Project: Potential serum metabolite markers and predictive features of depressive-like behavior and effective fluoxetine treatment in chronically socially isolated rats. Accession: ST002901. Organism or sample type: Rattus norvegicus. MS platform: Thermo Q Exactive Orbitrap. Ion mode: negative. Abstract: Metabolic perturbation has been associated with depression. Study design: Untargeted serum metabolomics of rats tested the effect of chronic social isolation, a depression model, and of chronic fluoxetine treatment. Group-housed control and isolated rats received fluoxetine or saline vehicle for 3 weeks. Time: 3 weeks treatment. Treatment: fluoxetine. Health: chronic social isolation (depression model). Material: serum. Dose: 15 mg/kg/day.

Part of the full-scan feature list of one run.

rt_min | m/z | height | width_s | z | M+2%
7.36 | 121.0056 | 1.7e4 | 33 | - | -
7.36 | 118.0061 | 1.7e4 | 63 | - | -
7.36 | 165.0314 | 1.2e4 | 47 | - | -
7.36 | 226.0654 | 1.2e4 | 13 | - | -
7.36 | 137.9063 | 1.2e4 | 37 | - | -
7.36 | 128.9609 | 8.8e3 | 16 | - | -
7.41 | 197.8086 | 4.5e5 | 20 | - | -
7.41 | 195.8115 | 3.5e5 | 20 | - | -
7.41 | 132.8691 | 3.3e5 | 33 | - | -
7.41 | 134.8662 | 2.1e5 | 63 | - | -
7.41 | 155.8753 | 1.4e5 | 23 | - | -
7.41 | 477.1216 | 9.7e4 | 13 | - | -
7.41 | 255.8223 | 6.9e4 | 16 | - | -
7.41 | 157.8732 | 5.8e4 | 16 | - | -
7.41 | 189.8588 | 5.7e4 | 16 | - | -
7.41 | 201.8027 | 3.9e4 | 16 | - | -
7.41 | 124.0086 | 2.9e4 | 29 | - | -
7.41 | 170.8342 | 2.4e4 | 16 | - | -
7.41 | 193.8161 | 2.1e4 | 13 | - | -
7.41 | 168.8373 | 2.1e4 | 13 | - | -
7.41 | 214.8805 | 1.4e4 | 13 | - | -
7.41 | 146.9671 | 1.3e4 | 16 | - | -
7.41 | 277.0736 | 1.0e4 | 23 | - | -
7.47 | 149.0465 | 2.7e5 | 39 | - | -
7.47 | 162.8401 | 2.6e5 | 20 | - | -
7.47 | 199.8056 | 2.0e5 | 16 | - | -
7.47 | 431.0983 | 1.5e5 | 10 | 1 | -
7.47 | 205.9971 | 1.2e5 | 13 | - | -
7.47 | 187.8617 | 1.0e5 | 16 | - | -
7.47 | 164.8370 | 9.5e4 | 16 | - | -
7.47 | 321.0438 | 8.1e4 | 16 | - | -
7.47 | 287.6115 | 7.4e4 | 13 | - | -
7.47 | 257.8193 | 6.4e4 | 16 | - | -
7.47 | 141.8691 | 4.3e4 | 16 | - | -
7.47 | 194.9974 | 4.1e4 | 13 | - | -
7.47 | 143.8662 | 3.7e4 | 13 | - | -
7.47 | 157.0124 | 3.2e4 | 26 | - | -
7.47 | 127.0889 | 3.1e4 | 16 | - | -
7.47 | 354.1195 | 2.9e4 | 16 | - | -
7.47 | 236.0568 | 2.8e4 | 29 | - | -
7.47 | 259.8160 | 2.3e4 | 13 | - | -
7.47 | 125.8744 | 2.1e4 | 13 | - | -
7.47 | 159.8797 | 2.0e4 | 13 | - | -
7.52 | 199.9974 | 4.0e5 | 16 | 2 | -
7.52 | 418.0271 | 1.9e5 | 16 | - | -
7.52 | 206.9770 | 1.9e5 | 16 | 2 | -
7.52 | 810.5293 | 1.5e5 | 13 | 1 | -
7.52 | 401.0005 | 1.1e5 | 16 | - | -
7.52 | 252.0434 | 9.5e4 | 16 | - | -
7.52 | 144.0313 | 9.3e4 | 33 | - | -
7.52 | 89.0469 | 6.8e4 | 46 | - | -
7.52 | 288.6196 | 4.3e4 | 23 | - | -
7.52 | 188.0936 | 3.8e4 | 10 | - | -
7.52 | 144.1041 | 3.7e4 | 10 | - | -
7.52 | 193.0724 | 3.1e4 | 59 | - | -
7.52 | 481.2354 | 3.1e4 | 13 | - | -
7.52 | 140.0001 | 1.5e4 | 70 | - | -
7.52 | 802.5604 | 1.4e4 | 20 | - | -
7.52 | 145.0882 | 1.3e4 | 33 | - | -
7.58 | 103.0411 | 4.5e5 | 53 | - | -
7.58 | 252.7367 | 4.5e5 | 20 | - | -
7.58 | 241.7582 | 3.6e5 | 7 | - | -
7.58 | 294.0653 | 3.0e5 | 13 | - | -
7.58 | 283.7099 | 2.7e5 | 10 | - | -
7.58 | 412.9641 | 2.7e5 | 16 | - | -
7.58 | 248.7409 | 2.6e5 | 20 | - | -
7.58 | 206.7896 | 2.1e5 | 10 | - | -
7.58 | 243.7553 | 2.1e5 | 7 | - | -
7.58 | 166.0010 | 2.0e5 | 16 | - | -
7.58 | 289.7025 | 1.9e5 | 10 | - | -
7.58 | 201.8224 | 1.2e5 | 13 | - | -
7.58 | 333.0076 | 9.3e4 | 16 | - | -
7.58 | 199.8243 | 8.9e4 | 26 | - | -
7.58 | 254.7342 | 8.7e4 | 20 | - | -
7.58 | 435.2525 | 5.4e4 | 20 | - | -
7.58 | 203.8202 | 4.3e4 | 26 | - | -
7.58 | 231.0625 | 4.0e4 | 16 | - | -
7.58 | 200.0571 | 3.4e4 | 13 | - | -
7.58 | 189.9324 | 2.4e4 | 110 | - | -
7.58 | 175.0732 | 2.2e4 | 43 | - | -
7.58 | 132.0679 | 2.2e4 | 23 | - | -
7.58 | 187.0984 | 1.9e4 | 80 | - | -
7.58 | 89.0392 | 1.8e4 | 30 | - | -
7.58 | 118.0173 | 1.7e4 | 73 | - | -
7.58 | 146.9244 | 1.6e4 | 16 | - | -
7.58 | 122.8956 | 1.6e4 | 26 | - | -
7.58 | 156.0678 | 1.5e4 | 16 | - | -
7.58 | 110.0009 | 1.5e4 | 70 | - | -
7.58 | 149.0254 | 1.4e4 | 33 | - | -
7.63 | 197.0673 | 4.7e5 | 13 | - | -
7.63 | 258.9821 | 3.4e5 | 23 | 1 | -
7.63 | 220.7672 | 2.6e5 | 23 | - | -
7.63 | 75.0090 | 2.2e5 | 39 | - | -
7.63 | 126.0322 | 1.8e5 | 20 | - | -
7.63 | 265.0928 | 1.8e5 | 56 | 1 | -
7.63 | 267.8503 | 9.4e4 | 20 | - | -
7.63 | 89.0025 | 8.6e4 | 56 | - | -
7.63 | 265.8523 | 7.9e4 | 20 | - | -
7.63 | 409.2360 | 7.9e4 | 23 | 1 | -
7.63 | 206.9867 | 7.2e4 | 13 | - | -
7.63 | 288.9751 | 6.2e4 | 20 | - | -
7.63 | 275.7600 | 5.6e4 | 16 | - | -
7.63 | 228.9719 | 5.6e4 | 20 | - | -
7.63 | 286.9772 | 5.4e4 | 20 | - | -
7.63 | 89.0153 | 5.3e4 | 73 | - | -
7.63 | 186.9442 | 5.1e4 | 20 | - | -
7.63 | 257.0782 | 4.7e4 | 13 | - | -
7.63 | 89.0340 | 4.6e4 | 29 | - | -
7.63 | 184.9463 | 4.5e4 | 20 | - | -
7.63 | 93.0101 | 4.3e4 | 73 | - | -
7.63 | 253.0018 | 4.2e4 | 13 | - | -
7.63 | 122.0009 | 3.0e4 | 63 | - | -
7.63 | 309.1107 | 2.9e4 | 16 | - | -
7.63 | 437.2675 | 2.7e4 | 20 | - | -
7.63 | 92.0329 | 2.1e4 | 73 | - | -
7.63 | 226.8476 | 2.1e4 | 13 | - | -
7.63 | 254.9988 | 2.1e4 | 13 | - | -
7.63 | 200.9598 | 1.9e4 | 13 | - | -
7.63 | 256.9970 | 1.8e4 | 13 | - | -
7.69 | 379.6006 | 4.9e5 | 16 | - | -
7.69 | 224.7634 | 4.9e5 | 23 | - | -
7.69 | 304.6802 | 2.6e5 | 20 | - | -
7.69 | 449.0088 | 2.5e5 | 13 | - | -
7.69 | 302.6822 | 2.4e5 | 20 | - | -
7.69 | 451.0067 | 2.3e5 | 13 | - | -
7.69 | 513.1618 | 2.2e5 | 13 | 1 | 95
7.69 | 345.0190 | 1.9e5 | 20 | - | -
7.69 | 537.1618 | 1.9e5 | 16 | 1 | 105
7.69 | 347.0168 | 1.8e5 | 20 | - | -
7.69 | 369.0826 | 1.3e5 | 16 | - | -
7.69 | 178.8450 | 1.3e5 | 20 | - | -
7.69 | 308.6761 | 9.6e4 | 20 | - | -
7.69 | 290.6952 | 9.6e4 | 13 | - | -
7.69 | 392.0204 | 7.6e4 | 20 | - | -
7.69 | 308.0778 | 7.6e4 | 23 | - | -
7.69 | 390.0228 | 6.6e4 | 20 | - | -
7.69 | 78.9377 | 6.0e4 | 13 | - | -
7.69 | 491.1604 | 4.3e4 | 13 | - | -
7.69 | 372.0661 | 3.8e4 | 13 | - | -
7.69 | 374.0643 | 3.8e4 | 13 | - | -
7.69 | 146.9075 | 3.7e4 | 13 | - | -
7.69 | 310.6745 | 2.8e4 | 16 | - | -
7.69 | 99.0462 | 1.6e4 | 46 | - | -
7.74 | 300.0087 | 5.1e5 | 13 | - | -
7.74 | 391.6666 | 4.6e5 | 10 | - | -
7.74 | 126.9236 | 3.8e5 | 16 | - | -
7.74 | 124.9256 | 3.1e5 | 16 | - | -
7.74 | 180.8279 | 3.1e5 | 13 | - | -
7.74 | 184.8236 | 2.7e5 | 16 | - | -
7.74 | 80.9198 | 2.6e5 | 13 | - | -
7.74 | 306.6780 | 2.2e5 | 20 | - | -
7.74 | 393.6643 | 1.8e5 | 10 | - | -
7.74 | 274.0028 | 1.5e5 | 13 | - | -
7.74 | 180.8429 | 1.4e5 | 20 | - | -
7.74 | 226.7614 | 1.2e5 | 23 | - | -
7.74 | 303.6810 | 9.5e4 | 16 | - | -
7.74 | 80.8978 | 8.3e4 | 13 | - | -
7.74 | 301.6830 | 6.7e4 | 16 | - | -
7.74 | 305.6796 | 4.5e4 | 20 | - | -
7.74 | 148.9052 | 4.0e4 | 16 | - | -
7.74 | 111.0102 | 3.7e4 | 20 | - | -
7.74 | 89.0423 | 2.0e4 | 33 | - | -
7.79 | 260.9802 | 3.2e5 | 23 | 1 | -
7.79 | 447.0594 | 2.0e5 | 10 | - | -
7.79 | 173.0099 | 2.0e5 | 20 | - | -
7.79 | 492.3458 | 1.7e5 | 10 | - | -
7.79 | 345.7189 | 1.7e5 | 16 | - | -
7.79 | 434.0220 | 6.7e4 | 13 | - | -
7.79 | 96.9611 | 1.3e4 | 49 | - | -
7.85 | 170.9979 | 3.5e5 | 10 | - | -
7.85 | 206.7896 | 2.1e5 | 17 | - | -
7.85 | 365.1354 | 2.1e5 | 10 | - | -
7.85 | 207.9947 | 1.7e5 | 17 | - | -
7.85 | 287.0078 | 1.6e5 | 13 | - | -
7.85 | 204.7919 | 1.5e5 | 17 | - | -
7.85 | 304.0133 | 1.2e5 | 13 | - | -
7.85 | 208.7870 | 1.0e5 | 13 | - | -
7.85 | 250.0392 | 5.8e4 | 33 | - | -
7.85 | 366.1227 | 5.7e4 | 20 | - | -
7.85 | 161.0101 | 5.6e4 | 43 | - | -
7.85 | 193.0360 | 5.0e4 | 10 | - | -
7.85 | 416.9953 | 4.9e4 | 17 | - | -
7.85 | 337.0390 | 3.6e4 | 17 | - | -
7.85 | 167.0029 | 2.7e4 | 17 | - | -
7.91 | 178.8162 | 2.3e5 | 20 | - | -
7.91 | 125.9923 | 1.2e5 | 10 | - | -
7.91 | 180.8139 | 9.5e4 | 20 | - | -
7.91 | 79.9575 | 8.6e4 | 17 | - | -
7.91 | 94.9816 | 7.1e4 | 13 | - | -
7.91 | 157.8731 | 5.3e4 | 23 | - | -
7.91 | 122.9772 | 4.8e4 | 17 | - | -
7.91 | 564.4042 | 3.8e4 | 13 | - | -
7.91 | 203.0376 | 1.9e4 | 20 | - | -
7.96 | 526.2942 | 3.3e5 | 13 | - | -
7.96 | 106.9821 | 1.9e5 | 13 | - | -
7.96 | 262.1296 | 1.9e5 | 13 | - | -
7.96 | 528.3097 | 1.8e5 | 17 | - | -
7.96 | 188.0936 | 1.5e5 | 13 | - | -
7.96 | 144.1041 | 1.5e5 | 13 | - | -
7.96 | 506.3253 | 1.3e5 | 13 | - | -
